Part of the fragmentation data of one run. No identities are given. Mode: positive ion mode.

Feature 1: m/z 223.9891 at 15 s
VS (above 50% of base peak): [128.0192, 200.9231, 218.9342, 218.9835]
S (20-50%): [190.9887]
M (5-20%): [105.0038, 134.9994, 146.0299, 165.9201, 200.9730]

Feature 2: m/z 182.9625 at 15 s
VS (above 50% of base peak): [134.9989, 153.0095, 162.9941]
S (20-50%): [137.0023]
M (5-20%): [105.0033, 117.9906, 118.9921, 124.9457, 144.9827, 172.9783]

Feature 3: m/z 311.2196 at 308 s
VS (above 50% of base peak): [311.2193]
M (5-20%): [80.0269, 81.0695, 95.0856, 100.0612, 111.0802, 261.1466]

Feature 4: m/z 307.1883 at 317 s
VS (above 50% of base peak): [95.0854, 119.0854, 133.1012, 145.1009, 159.1166, 223.1478, 263.1794]
S (20-50%): [81.0701, 169.1011, 221.1316]

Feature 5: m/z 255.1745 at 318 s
VS (above 50% of base peak): [255.1767]
S (20-50%): [133.0648]
M (5-20%): [95.0856, 109.1012, 121.1013, 149.0965, 195.1377, 197.1316, 205.1960, 237.1633]

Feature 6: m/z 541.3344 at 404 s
VS (above 50% of base peak): [541.3349]
M (5-20%): [64.9779, 161.9446, 200.9526, 236.0250]
W (below 5%): [54.9622, 63.8916]

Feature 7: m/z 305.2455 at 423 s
VS (above 50% of base peak): [305.2443]
M (5-20%): [81.0699, 90.9763, 133.1013, 182.0088, 234.2332]

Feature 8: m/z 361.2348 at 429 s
VS (above 50% of base peak): [361.2324]
M (5-20%): [74.0715, 101.0986, 105.0697, 276.2058]

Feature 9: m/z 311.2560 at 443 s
VS (above 50% of base peak): [311.2556]
M (5-20%): [55.0546, 57.0339, 69.0702, 81.0700, 83.0857, 94.8945, 95.0854, 139.1060]

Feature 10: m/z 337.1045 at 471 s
VS (above 50% of base peak): [337.1041]
S (20-50%): [64.9778]
M (5-20%): [76.0690]

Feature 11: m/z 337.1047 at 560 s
VS (above 50% of base peak): [337.1046]
S (20-50%): [64.9779]
M (5-20%): [52.9244, 92.8953, 153.1449, 262.1156]

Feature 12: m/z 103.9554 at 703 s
VS (above 50% of base peak): [62.9295]
W (below 5%): [60.0813]

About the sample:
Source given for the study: environmental samples
Mass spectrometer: Q Exactive
Method: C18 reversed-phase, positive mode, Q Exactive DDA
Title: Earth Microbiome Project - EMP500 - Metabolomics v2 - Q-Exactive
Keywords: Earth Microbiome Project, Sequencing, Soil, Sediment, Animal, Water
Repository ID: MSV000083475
